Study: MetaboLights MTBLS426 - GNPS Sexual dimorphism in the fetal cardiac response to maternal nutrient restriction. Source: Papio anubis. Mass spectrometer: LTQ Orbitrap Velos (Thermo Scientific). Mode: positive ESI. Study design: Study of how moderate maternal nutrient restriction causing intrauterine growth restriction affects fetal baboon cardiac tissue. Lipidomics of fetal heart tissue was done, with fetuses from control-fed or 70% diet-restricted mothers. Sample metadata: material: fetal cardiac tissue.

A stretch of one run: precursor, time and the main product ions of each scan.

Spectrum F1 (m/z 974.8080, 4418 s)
<Mz>677.8201 651.7210 675.8813 653.7469 673.8129 701.8856 652.7317 575.6562 603.7127 703.8096 650.7158 589.6819 687.8202 577.6695 689.9229 649.7384 958.0442 851.7665</Mz>
<relInt>100 65 50 50 48 48 46 45 36 34 28 24 24 21 13 11 10 7</relInt>

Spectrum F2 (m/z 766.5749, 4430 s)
<Mz>625.6520 184.0119 707.6929 526.4446 723.7901 749.7516 480.5247 748.9584 706.7123 184.7811 626.5557 495.5090 341.3205</Mz>
<relInt>100 77 14 8 4 2 2 2 2 2 1 1 1</relInt>

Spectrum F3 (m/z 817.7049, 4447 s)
<Mz>183.9715 799.8162 184.9642 758.7420 185.9939 676.6400 774.5810 800.8031 690.0865 775.7136 561.6605 781.9139 757.7573 809.1157 502.3760 660.0832 677.5638</Mz>
<relInt>100 34 22 15 7 5 2 2 2 2 2 2 2 2 1 1 1</relInt>

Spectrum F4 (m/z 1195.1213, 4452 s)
<Mz>1178.4517 1177.3876 675.5261 785.5477 954.2418 461.5663 713.8416 841.8275 531.8168 1135.2383 1159.5166 449.4760 892.1138 749.9152 331.3362 619.6823 836.0927 355.3745</Mz>
<relInt>100 80 21 15 13 13 13 12 12 11 10 10 9 9 9 9 9 9</relInt>

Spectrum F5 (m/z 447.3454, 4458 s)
<Mz>289.1007 141.0409 307.1801 85.0687 99.0832 148.9705 429.4218 287.7911 286.7619 166.9854 431.3069</Mz>
<relInt>100 91 39 29 23 7 5 3 2 2 2</relInt>

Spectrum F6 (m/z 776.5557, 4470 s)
<Mz>392.3445 385.3427 758.6722 184.0135 635.7146 390.3687 732.6721 733.6334 652.6618 387.3879 416.3965 759.6568 508.3543 718.4060 386.3359</Mz>
<relInt>100 36 16 8 7 6 6 6 4 2 2 1 1 1 1</relInt>

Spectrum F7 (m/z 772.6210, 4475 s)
<Mz>184.0412 631.7488 729.6769 754.8920 504.5678 755.7000 631.0375 388.3962 184.9312 508.5251 629.7714 713.7513 185.9865 712.8021 730.7515 753.9003 674.7809 390.3865</Mz>
<relInt>100 41 26 6 6 5 4 3 3 3 3 3 1 1 1 1 1 1</relInt>

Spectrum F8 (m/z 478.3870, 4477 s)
<Mz>419.2564 163.0156 95.0854 301.1614 337.2681 383.9096 100.8904</Mz>
<relInt>100 43 25 24 24 23 21</relInt>

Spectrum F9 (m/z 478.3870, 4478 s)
<Mz>460.4797 461.5323 337.3387 420.3976 419.3986 459.7148 421.2519 425.2581 442.4898 432.4492 391.3225 404.4298 338.3528 402.4880 434.6848 417.4415 222.1834 443.4626</Mz>
<relInt>100 74 44 38 35 26 24 16 13 12 12 10 10 9 9 8 8 7</relInt>

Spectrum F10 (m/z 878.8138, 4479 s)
<Mz>579.6559 577.6492 605.7085 578.6569 862.0297 604.7584 580.6431 576.7065 581.7562 860.7783 597.7280 551.7467 603.7644 575.8553 623.7714 184.1211 607.7422 843.9032</Mz>
<relInt>100 99 80 15 12 7 4 4 4 3 3 2 2 2 1 1 1 1</relInt>

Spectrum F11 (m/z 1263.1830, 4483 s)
<Mz>1247.3530 1091.3619 613.8258 1023.2748 1097.1981 1090.2687 535.9766 887.0000 271.2747 851.0228 824.0474 1165.3157 667.9184 545.7061 1041.2329 413.3145 751.0768 286.3591</Mz>
<relInt>100 6 5 4 4 4 4 4 4 4 3 3 3 3 3 3 3 3</relInt>

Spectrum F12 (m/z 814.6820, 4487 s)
<Mz>184.0164 771.6133 673.6229 796.8382 755.6948 185.0255 772.7425 691.6538 674.6832 795.9534 756.7979 797.7697 629.6754 755.0364 754.2271 367.2656</Mz>
<relInt>100 29 24 22 10 10 7 7 5 5 3 2 2 2 2 1</relInt>

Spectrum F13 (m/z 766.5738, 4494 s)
<Mz>625.6444 183.9886 707.5878 723.5749 526.4091 480.4294 748.7734 749.6301 706.8229 495.5992 406.3947 378.3854</Mz>
<relInt>100 58 19 8 6 2 2 1 1 1 1 1</relInt>

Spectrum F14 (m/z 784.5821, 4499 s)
<Mz>184.0340 724.6985 725.6846 600.6408 184.9975 723.7102 601.6219 643.7499 726.6778 522.5333</Mz>
<relInt>100 20 14 4 3 2 2 2 1 1</relInt>

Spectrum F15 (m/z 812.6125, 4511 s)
<Mz>184.0371 753.6949 752.7549 185.0276 754.7902 794.8443 769.5752 671.7180 794.1293 628.7762 751.8182 528.3568 186.0227 539.8391 629.7018 538.6975 795.8307 627.7667</Mz>
<relInt>100 26 16 10 10 8 5 4 3 3 3 3 2 2 2 2 2 1</relInt>

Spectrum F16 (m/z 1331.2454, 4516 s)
<Mz>1314.4235 1313.8054 1022.1563 1232.3125 545.6904 1158.1967 749.9879 531.5989 886.0535 611.8283 645.6924 756.0903 613.7029 986.2703 347.3289 822.0135 681.7876 397.4496</Mz>
<relInt>100 19 10 10 9 8 7 6 6 5 5 5 5 5 5 4 4 4</relInt>

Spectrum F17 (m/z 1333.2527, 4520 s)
<Mz>1316.3390 1315.3113 1234.2416 1160.1699 1124.3269 483.5854 1030.3030 613.6730 438.3836 1092.2015 784.2005 1106.2612 504.6995 463.5678 519.6863 421.4756 750.8728 546.7182</Mz>
<relInt>100 42 7 7 5 5 4 4 4 4 4 4 4 4 4 3 3 3</relInt>

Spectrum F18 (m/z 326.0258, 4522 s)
<Mz>266.1200 308.2494 309.2350 267.1205 284.2894 307.3226 229.2528 206.2417 215.1045 173.2130 179.1610 291.2494 193.2114 267.7827 105.0924 240.2765 241.2006 85.0669</Mz>
<relInt>100 78 52 41 39 35 11 11 11 11 10 9 8 7 7 7 6 6</relInt>

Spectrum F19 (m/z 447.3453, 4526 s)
<Mz>289.1143 141.0580 307.1677 85.0531 99.0374 148.9615 429.4515 287.9208 286.9853 167.0654 431.1827 430.4736</Mz>
<relInt>100 80 35 23 20 7 4 2 2 1 1 1</relInt>

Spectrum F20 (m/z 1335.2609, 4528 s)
<Mz>603.6210 1318.2072 1036.0806 604.2495 1034.0880 990.2352 1236.4137 1126.1740 1274.4592 679.8604 1058.2028 1038.1769 920.0448 479.5779 1316.4130 815.8813 1029.8702 895.9784</Mz>
<relInt>100 90 13 8 8 8 7 7 6 6 5 5 5 4 4 4 4 4</relInt>

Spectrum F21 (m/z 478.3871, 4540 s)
<Mz>419.2547 337.2703 109.1007 322.1902 300.2800</Mz>
<relInt>100 61 33 31 29</relInt>

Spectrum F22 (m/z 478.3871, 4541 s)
<Mz>460.5194 461.4521 419.3925 420.3959 337.2396 443.3221 422.8465 347.3216 382.3938 437.4369 400.3476 403.2930 258.2898 192.0937 432.6606 167.0859 341.3204 451.4395</Mz>
<relInt>100 66 50 36 32 19 13 12 11 11 10 9 9 9 9 8 8 7</relInt>

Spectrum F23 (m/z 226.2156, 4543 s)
<Mz>208.1807 166.1588 72.0650 185.0696 167.1999 141.0514 138.0265 198.2486 96.1338 191.1967 139.1346 180.2036 93.9924 184.1110 112.0926 181.0611 97.0312 152.1062</Mz>
<relInt>100 99 67 35 19 18 17 11 8 7 7 6 5 5 4 3 3 2</relInt>

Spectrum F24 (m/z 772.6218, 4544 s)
<Mz>183.9716 631.6451 729.6598 504.4208 755.6707 508.5357 754.7177 629.8026 630.6690 185.0036 388.3238 649.7180 730.6559 674.5938 712.9727 713.6603 728.9077 186.0567</Mz>
<relInt>100 52 38 11 6 6 5 5 5 5 4 3 3 3 2 2 2 2</relInt>

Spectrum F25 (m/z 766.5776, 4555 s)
<Mz>625.6254 183.9977 707.6210 723.5912 526.4143 748.6631 480.4775 341.3304 706.7307 749.6960 378.3573 495.5846</Mz>
<relInt>100 48 26 10 7 3 2 2 2 1 1 1</relInt>

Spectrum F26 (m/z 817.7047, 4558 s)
<Mz>183.9665 799.7861 758.6370 184.9819 186.0386 774.6636 676.6118 757.9695 694.6415 800.7770 759.6185 775.7701 502.5920 634.7340 808.9861 723.6247 675.3688</Mz>
<relInt>100 35 29 22 10 9 9 6 5 4 2 2 2 2 1 1 1</relInt>

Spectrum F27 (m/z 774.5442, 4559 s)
<Mz>731.6189 183.9843 390.2745 633.6456 651.7161 385.3043 414.3607 756.6924 730.7761 732.5773 650.5041 481.2125 185.0613 463.2691 757.6631 716.6743 392.2039 611.6887</Mz>
<relInt>100 38 33 24 11 11 8 6 3 3 3 3 3 2 2 2 2 1</relInt>

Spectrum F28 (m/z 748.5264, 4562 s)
<Mz>364.2785 385.3026 183.9696 607.6424 730.6279 388.3554 705.5635 650.6356 390.4602 624.7238 606.7451 185.0456 605.7725 359.4016 438.4169 386.1259 731.7206 508.4296</Mz>
<relInt>100 50 29 20 19 8 8 6 4 3 2 2 2 2 2 1 1 1</relInt>

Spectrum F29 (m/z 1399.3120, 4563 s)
<Mz>1383.4304 1382.4731 1091.3992 750.8979 599.7319 1090.1433 1227.3630 954.9810 1173.2526 1245.2458 619.8386 395.2952 1378.8645 614.6665 545.4149 1133.3069 1226.5782 1022.2354</Mz>
<relInt>100 22 8 8 6 6 6 5 5 5 5 5 4 4 4 4 4 4</relInt>

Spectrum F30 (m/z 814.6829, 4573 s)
<Mz>184.0058 771.6616 673.7386 796.8480 755.6980 184.9934 772.7638 691.6440 674.7349 756.7673 796.0267 754.5865 797.7263 770.7748 367.2099 631.7635 692.6816 629.7310</Mz>
<relInt>100 42 31 20 20 15 11 7 6 6 5 4 2 2 2 2 2 1</relInt>

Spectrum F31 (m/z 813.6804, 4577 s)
<Mz>183.9909 795.8099 771.7463 673.7000 754.6152 755.7336 753.7592 185.0263 770.8154 528.4351 794.8796 529.3502</Mz>
<relInt>100 17 8 6 4 4 4 3 2 2 1 1</relInt>

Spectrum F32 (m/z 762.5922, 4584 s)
<Mz>183.9840 184.9810 621.5424 186.0097 378.2830 719.5702 744.7836 385.3398 745.8077 704.6683 703.8514 524.5751</Mz>
<relInt>100 17 10 10 9 9 4 3 2 2 1 1</relInt>

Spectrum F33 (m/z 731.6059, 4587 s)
<Mz>183.9975 713.7158 633.6472 393.3168 392.4258 590.7483 463.3533 339.3230 340.3434 611.6548 714.5758 184.9049 685.6749</Mz>
<relInt>100 20 13 10 9 4 3 2 2 2 2 1 1</relInt>

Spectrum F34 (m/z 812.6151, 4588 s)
<Mz>184.0075 753.6528 752.6236 754.6778 528.3890 794.9133 769.6498 185.1000 751.6934 628.7556 671.6610 508.5103 463.3417 553.4095 794.0583 567.5905 770.6901 627.7758</Mz>
<relInt>100 39 35 23 10 8 7 7 6 5 5 4 4 3 3 2 2 2</relInt>

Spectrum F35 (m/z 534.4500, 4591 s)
<Mz>516.5338 517.5150 474.4149 476.4964 475.6845 436.5065 375.3628 477.3935 499.5468 461.3175 429.4559 526.1283 382.3708 498.5186 413.2546 402.3029 227.1835 493.2074</Mz>
<relInt>100 67 38 27 18 14 11 11 10 9 9 9 8 8 8 7 7 7</relInt>

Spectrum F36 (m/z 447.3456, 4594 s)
<Mz>289.1716 141.0948 307.2097 99.1289 85.0431 148.9877 429.4948 287.7007 83.0677 166.9946</Mz>
<relInt>100 83 33 22 21 8 4 2 2 1</relInt>

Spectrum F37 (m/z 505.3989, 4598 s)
<Mz>488.5668 447.3422 445.3304 497.2552 446.3924 470.4514 253.1683 429.5116 378.2007 448.4472 282.1740 225.2236 443.4668 406.7275 463.2371 420.8755 425.3214 137.0128</Mz>
<relInt>100 62 46 46 30 29 28 26 25 22 21 20 18 17 17 17 16 15</relInt>

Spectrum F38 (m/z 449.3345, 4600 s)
<Mz>431.5106 291.2851 141.1715 142.1615 290.3523 391.3427 419.2407 99.1332 420.2221 289.1924 309.3284 428.3859 308.3511 150.1016 407.1870 179.1309 389.3076 362.4263</Mz>
<relInt>100 47 35 32 29 25 18 15 14 13 9 7 7 7 6 6 5 5</relInt>

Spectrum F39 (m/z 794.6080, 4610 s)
<Mz>653.7314 184.0320 735.7326 652.7570 526.4439 734.6323 523.7098 654.6462 651.7372 521.7477 751.7685 736.6201 549.7176</Mz>
<relInt>100 30 11 5 4 3 2 2 2 1 1 1 1</relInt>

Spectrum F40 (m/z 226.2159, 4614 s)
<Mz>208.2120 167.1563 166.0679 209.1863 180.1300 100.0936 184.1300 141.1067 149.0259 114.0328 154.1126 128.1115 164.9261 168.0472 152.1978 110.1416 95.1120 192.1220</Mz>
<relInt>100 66 59 43 29 20 19 15 14 14 6 6 6 4 4 4 3 3</relInt>

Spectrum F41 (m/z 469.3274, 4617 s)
<Mz>452.5155 329.2718 451.4532 460.3631 409.4037 439.5159 461.2814 410.2507 411.3355 440.1784 450.7585 425.4122 433.4520 337.2875 445.7733 407.4283 435.5148 171.0289</Mz>
<relInt>100 85 83 35 32 28 22 18 18 17 12 10 10 7 7 7 7 6</relInt>

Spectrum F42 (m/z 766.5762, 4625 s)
<Mz>625.5755 183.9716 707.6129 723.5517 526.4927 749.6408 706.6034 748.6153 406.3195 339.3787 378.4015 341.3892 623.6371 583.7373 495.5055 480.5075</Mz>
<relInt>100 46 36 15 4 2 2 2 1 1 1 1 1 1 1 1</relInt>

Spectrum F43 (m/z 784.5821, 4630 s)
<Mz>184.0316 725.6800 724.6774 601.7835 726.6934 184.9420 600.6780 723.6767 643.7977 766.8114 579.7661 741.6808 599.7310</Mz>
<relInt>100 29 25 6 4 4 4 3 3 3 1 1 1</relInt>

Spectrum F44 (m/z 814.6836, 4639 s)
<Mz>184.0210 771.6387 673.6564 755.6482 796.8848 772.7202 185.0354 691.7196 674.6915 756.7662 754.5466 795.9833 367.2342 797.8379 629.7515 528.3521 692.7218 186.0356</Mz>
<relInt>100 50 46 23 18 17 15 10 9 8 5 5 4 4 3 3 2 2</relInt>

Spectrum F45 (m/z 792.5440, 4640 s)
<Mz>184.0731 651.5320 650.5189 164.0082 120.9660 185.0767 341.3046 146.9816 95.0852 124.9997 628.5369 629.5415 109.1011 119.0853 131.0853 91.0539 733.5142 186.0778</Mz>
<relInt>100 22 11 7 6 5 4 4 4 3 3 3 2 2 2 2 2 2</relInt>

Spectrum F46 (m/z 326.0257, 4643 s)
<Mz>308.3176 266.0237 309.1729 267.0348 307.2816 268.1566 282.2148 142.0278 221.0226 237.2418 225.1620 280.9294 151.1204 191.1164 269.2550 226.0857 294.2834 284.3121</Mz>
<relInt>100 49 40 33 32 13 12 12 12 9 9 8 8 7 7 7 6 5</relInt>

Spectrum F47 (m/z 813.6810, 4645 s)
<Mz>184.0372 795.8860 771.6384 754.7811 673.7015 753.8610 755.8287 184.9623 528.3473 770.3102 672.6107 630.7890 769.3007 529.6482 691.7576 509.5262</Mz>
<relInt>100 19 9 7 6 6 4 4 3 2 2 1 1 1 1 1</relInt>

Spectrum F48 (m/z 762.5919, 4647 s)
<Mz>183.9877 184.9980 719.6198 621.6309 185.9778 378.3213 744.6483 385.3623 524.4642 638.9794 498.4979 702.6977 745.6525 639.6818</Mz>
<relInt>100 21 12 11 9 9 6 4 2 2 1 1 1 1</relInt>

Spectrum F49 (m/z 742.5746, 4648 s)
<Mz>184.0244 601.6413 683.6268 502.4559 600.9684 724.7577 599.5580 699.6199 480.4544 725.9354</Mz>
<relInt>100 80 11 10 8 4 2 1 1 1</relInt>

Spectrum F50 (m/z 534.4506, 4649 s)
<Mz>516.5295 517.4844 476.3969 475.4463 474.3694 439.2917 504.4553 499.4256 296.1376 461.4148 488.6972 351.7010 449.3085 448.5068 270.3214 419.2361 477.3273 457.2737</Mz>
<relInt>100 36 30 24 14 11 11 10 8 7 7 7 7 7 6 6 6 6</relInt>

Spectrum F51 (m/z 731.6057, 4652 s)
<Mz>184.0668 713.7576 633.6889 393.4023 392.4684 463.3610 590.7335 339.3597 340.3621 607.7613 634.6912 671.5670 185.0743 611.5824 714.7957 503.4991</Mz>
<relInt>100 25 16 15 12 5 4 4 3 2 2 2 2 2 1 1</relInt>

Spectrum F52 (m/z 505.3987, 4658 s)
<Mz>447.4665 496.8004 445.5083 488.5969 448.4120 461.5187 469.5476 428.4632 399.6536 421.3846 365.3860 433.8641 407.9966 459.4239 420.4113 385.4717 267.1964 381.0117</Mz>
<relInt>100 64 48 27 23 22 22 22 17 17 17 16 15 14 13 13 12 12</relInt>

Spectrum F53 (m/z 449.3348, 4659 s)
<Mz>431.4315 291.2223 290.1842 141.0552 142.1309 389.3803 391.2924 418.7302 308.2873 309.2893 413.3342 289.0723 432.3340 179.0766 349.0070 149.0364 410.4153 393.2460</Mz>
<relInt>100 43 41 34 34 31 26 18 17 16 12 11 8 8 8 7 7 7</relInt>

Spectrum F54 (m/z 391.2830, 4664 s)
<Mz>148.9172 279.1319 167.0014 113.0626 260.9968 71.0457 373.3222 331.4125 374.2973 333.2263</Mz>
<relInt>100 86 26 25 14 13 6 1 1 1</relInt>

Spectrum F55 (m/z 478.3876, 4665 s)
<Mz>460.5305 461.2914 419.4736 420.3879 421.2920 448.1764 459.7142 434.4027 436.3016 341.4194 442.4706 412.3809 433.5105 432.8056 462.2795 444.1651 469.4654 414.3836</Mz>
<relInt>100 46 31 29 19 16 12 12 11 11 10 10 10 9 8 8 7 7</relInt>

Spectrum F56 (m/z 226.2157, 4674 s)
<Mz>208.2261 86.1197 166.1268 167.1650 72.0087 209.2340 168.1190 183.1019 182.1634 150.0671 123.1662 203.0020 107.9852 169.0182 153.0261 151.1748</Mz>
<relInt>100 66 55 46 29 18 15 11 8 8 7 6 6 4 3 3</relInt>

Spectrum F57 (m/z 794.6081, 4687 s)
<Mz>653.6420 183.9805 735.6082 652.7233 523.5479 526.3713 734.7252 651.6962 521.4531 736.6002 549.6494 777.5058 611.6285</Mz>
<relInt>100 27 23 5 3 2 2 1 1 1 1 1 1</relInt>

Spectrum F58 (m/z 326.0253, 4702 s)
<Mz>308.2650 266.1313 267.0800 309.3718 290.2952 267.8863 284.3141 179.1192 235.2326 283.1855 230.2683 197.2114 181.1760 199.0853 289.3318 196.1559 270.0994 170.1848</Mz>
<relInt>100 64 39 25 24 16 13 10 7 6 6 5 5 5 4 4 4 4</relInt>

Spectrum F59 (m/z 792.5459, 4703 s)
<Mz>184.0730 651.5315 650.5195 164.0081 120.9660 146.9816 185.0766 733.5125 628.5371 341.3050 629.5458 95.0852 124.9997 131.0854 119.0853 109.1010 91.0540 748.4970</Mz>
<relInt>100 48 20 13 7 7 5 5 5 5 4 3 3 2 2 2 2 2</relInt>

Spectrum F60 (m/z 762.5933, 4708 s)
<Mz>184.0297 621.7573 719.6283 185.0157 378.3412 186.0599 385.3242 744.7318 745.7549 506.5310 638.8677 524.5502 639.7347 703.6945 663.6683 702.7299</Mz>
<relInt>100 16 15 13 9 8 5 4 4 3 2 2 2 2 1 1</relInt>

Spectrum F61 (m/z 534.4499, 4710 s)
<Mz>516.5706 517.4752 475.3858 476.3730 526.3559 474.5657 435.5038 348.3500 390.6935 473.9623 491.4615 504.5842 313.2058 175.1712 197.1469 493.4607 478.5549 447.4351</Mz>
<relInt>100 68 26 26 19 15 11 11 10 10 9 9 8 8 8 8 7 7</relInt>

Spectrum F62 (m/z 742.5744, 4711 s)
<Mz>183.9871 601.5680 683.6886 600.9047 502.4898 724.5796 599.6157 602.2110 480.3803 559.6739 657.6639 725.7129 707.5480 699.6072 682.3169 684.5883 654.8050</Mz>
<relInt>100 80 13 9 7 7 3 3 2 2 2 2 1 1 1 1 1</relInt>

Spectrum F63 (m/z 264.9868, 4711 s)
<Mz>222.9764 223.9778 264.9864 224.9785 221.9923 207.0027 207.9748 247.9723 241.9885</Mz>
<relInt>100 73 39 31 8 3 2 1 1</relInt>

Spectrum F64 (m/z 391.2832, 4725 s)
<Mz>148.9660 279.1638 113.0297 166.9866 71.0734 261.1142 373.4326 278.0900 294.3334 333.2188 355.4370</Mz>
<relInt>100 88 23 23 12 11 5 3 2 1 1</relInt>

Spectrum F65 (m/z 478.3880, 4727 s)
<Mz>460.5060 461.5050 420.3217 419.3087 337.3751 448.3813 349.2652 443.4716 415.1323 436.5182 418.2614 421.5016 449.7647 433.2787 435.4535 442.2058 401.4535 416.4398</Mz>
<relInt>100 59 58 56 55 23 20 19 19 19 16 16 14 14 14 14 13 13</relInt>

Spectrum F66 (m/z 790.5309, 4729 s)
<Mz>184.0729 649.5159 185.0766 164.0081 120.9659 627.5337 341.3042 124.9996 186.0774 146.9816 790.5298 463.2212 747.4909 443.2527</Mz>
<relInt>100 25 13 12 9 8 4 4 3 2 2 2 2 1</relInt>

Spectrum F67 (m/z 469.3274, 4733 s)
<Mz>329.3108 451.4621 452.4783 409.3867 461.1791 460.3659 410.4222 330.3306 450.4539 411.4547 427.2558 395.4109 287.1934 412.2725 199.1468 434.3865 407.6728 419.4893</Mz>
<relInt>100 94 67 61 34 34 29 27 18 17 17 12 10 10 9 9 7 7</relInt>

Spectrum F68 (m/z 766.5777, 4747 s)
<Mz>625.6780 707.6445 184.0197 723.6748 526.4552 624.8285 749.6776 748.5453 521.6111 643.7087 480.4203 706.5099 583.6936 708.6735 493.5245 339.3686 642.7338 561.5779</Mz>
<relInt>100 39 35 17 5 3 3 2 2 2 2 2 1 1 1 1 1 1</relInt>

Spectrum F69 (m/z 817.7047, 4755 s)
<Mz>183.9894 758.7055 799.8961 184.9896 676.7291 694.6478 774.7077 186.1137 759.7720 757.7172 634.7120 773.9281 800.9626 809.1239 775.8322 675.7142 695.4317 674.3230</Mz>
<relInt>100 45 34 24 12 12 11 8 5 5 5 4 4 3 3 2 2 2</relInt>

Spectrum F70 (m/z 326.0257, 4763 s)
<Mz>266.0355 308.3466 268.0154 267.0605 309.3117 98.0141 294.3658 222.2161 292.2348 246.1664 291.1895 140.1432 248.2153 212.1876 137.1654 284.2159 284.9880 165.1659</Mz>
<relInt>100 57 25 24 16 11 11 10 9 9 8 7 6 6 5 5 5 5</relInt>

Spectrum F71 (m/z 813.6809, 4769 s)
<Mz>184.0371 795.8148 673.6962 771.7811 754.6981 755.7772 753.7028 184.9009 528.4478 529.4213 691.7253 672.6376 769.9385 771.1169 804.1497 756.7207 796.8665 349.3992</Mz>
<relInt>100 22 17 15 10 9 9 5 5 4 3 3 2 2 2 2 2 1</relInt>

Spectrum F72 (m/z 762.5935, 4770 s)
<Mz>184.0017 719.5784 185.0172 621.6207 378.3199 744.8952 186.1220 385.4424 622.6180 745.7583 720.6401 702.6569 753.9965 498.5534 638.9072 676.8138 506.4718 744.0858</Mz>
<relInt>100 16 14 13 8 4 4 3 3 3 2 2 2 2 2 2 2 1</relInt>

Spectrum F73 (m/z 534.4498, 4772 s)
<Mz>516.5385 517.5391 474.1772 476.7285 475.5254 525.8619 492.5248 352.4177 518.2991 449.1304 193.1536 427.3355 459.4428 356.0199 477.5147 385.2983 420.4985 416.8742</Mz>
<relInt>100 56 42 29 20 19 15 14 11 11 11 11 11 10 9 9 9 9</relInt>

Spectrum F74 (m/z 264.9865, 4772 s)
<Mz>222.9766 264.9864 223.9779 224.9786 221.9924 207.0028 247.9721 247.2417 181.0239 247.0413 241.9878</Mz>
<relInt>100 75 73 30 8 6 3 2 2 1 1</relInt>
